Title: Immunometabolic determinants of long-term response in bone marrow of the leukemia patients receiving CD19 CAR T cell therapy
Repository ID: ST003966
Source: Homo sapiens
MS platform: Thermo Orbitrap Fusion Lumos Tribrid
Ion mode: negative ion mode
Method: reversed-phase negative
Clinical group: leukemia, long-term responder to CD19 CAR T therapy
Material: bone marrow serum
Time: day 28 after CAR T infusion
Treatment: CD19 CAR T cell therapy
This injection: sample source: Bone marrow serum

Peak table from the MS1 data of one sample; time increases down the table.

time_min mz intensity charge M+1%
10.05 792.5320 3.0e5 - -
10.05 953.5034 2.7e5 - -
10.05 525.0560 2.4e5 - -
10.05 526.9958 2.4e5 - -
10.05 775.5328 2.3e5 - -
10.05 424.9869 2.3e5 - -
10.05 766.5391 2.1e5 - -
10.06 742.5400 9.4e5 - -
10.06 452.2787 8.6e5 - -
10.06 483.3693 5.0e5 - -
10.06 399.1850 3.1e5 - -
10.06 573.0184 3.0e5 - -
10.06 597.0559 2.6e5 - -
10.06 579.0080 2.3e5 - -
10.07 251.0958 4.4e5 - -
10.07 768.5549 3.1e5 - -
10.07 625.0507 2.7e5 - -
10.08 435.1462 3.5e5 - -
10.08 104.9290 3.2e5 - -
10.08 627.0285 2.3e5 - -
10.08 579.0646 2.3e5 - -
10.08 952.4987 2.1e5 - -
10.08 778.5617 2.0e5 - -
10.09 102.9335 6.3e5 - -
10.09 372.1428 4.6e5 - -
10.09 453.3226 3.2e5 - -
10.09 613.0305 2.6e5 - -
10.10 375.0259 2.3e5 - -
10.11 400.9870 2.2e5 - -
10.12 447.2967 5.3e5 - -
10.12 190.9936 2.1e5 - -
10.13 363.2541 5.2e5 - -
10.13 813.5852 2.9e5 - -
10.13 433.2963 2.6e5 - -
10.13 898.5773 2.5e5 - -
10.13 190.9282 2.4e5 - -
10.13 524.9989 2.2e5 - -
10.14 526.2942 1.2e6 - -
10.14 285.1260 4.8e5 - -
10.14 593.0246 3.0e5 - -
10.14 130.9925 2.9e5 - -
10.14 339.2541 1.4e6 - -
10.14 643.0408 2.8e5 - -
10.14 173.9262 2.4e5 - -
10.15 656.3190 5.5e5 - -
10.15 578.3023 3.8e5 - -
10.15 736.2621 3.4e5 - -
10.15 148.9390 3.4e5 - -
10.15 737.2624 3.2e5 - -
10.15 514.9959 3.0e5 - -
10.16 146.9233 9.7e5 - -
10.16 343.8531 4.0e5 - -
10.16 839.6004 3.3e5 1 59
10.16 257.0037 3.1e5 - -
10.16 132.8678 2.6e5 - -
10.16 409.2964 2.3e5 - -
10.16 515.0338 2.3e5 - -
10.17 340.8595 6.2e5 - -
10.17 591.0279 2.9e5 - -
10.17 621.0374 2.8e5 - -
10.17 951.4907 2.7e5 - -
10.17 343.1401 2.6e5 - -
10.17 260.9162 2.6e5 - -
10.18 192.9288 1.1e6 - -
10.18 774.5299 5.3e5 - -
10.18 194.9243 4.9e5 - -
10.18 953.5034 2.5e5 - -
10.18 194.9883 2.2e5 - -
10.19 351.2542 6.8e5 - -
10.19 520.2659 6.4e5 - -
10.19 391.8399 5.9e5 - -
10.19 555.2023 4.1e5 - -
10.19 792.5326 2.6e5 - -
10.19 531.0466 2.5e5 - -
10.19 505.3541 2.3e5 - -
10.19 329.9017 2.1e5 - -
10.20 327.2543 6.6e5 - -
10.20 231.0055 2.7e5 - -
10.20 952.4989 2.5e5 - -
10.21 478.2942 1.2e6 - -
10.21 806.5828 9.7e5 1 23
10.21 880.6069 4.3e5 - -
10.21 771.5710 3.0e5 - -
10.21 197.0031 2.6e5 - -
10.21 243.0059 2.1e5 - -
10.22 800.5451 8.5e5 - -
10.22 878.5913 3.2e5 - -
10.22 505.3357 2.3e5 - -
10.22 516.9929 2.1e5 - -
10.22 490.7862 2.1e5 - -
10.24 284.2230 9.9e5 - -
10.24 439.3434 4.9e5 - -
10.25 410.9899 3.4e5 - -
10.25 342.9829 2.8e5 - -
10.25 258.9814 2.6e5 - -
10.25 509.0436 2.5e5 - -
10.25 164.9969 2.4e5 - -
10.26 519.2601 3.9e5 - -
10.26 559.0021 2.4e5 - -
10.27 607.0219 3.4e5 - -
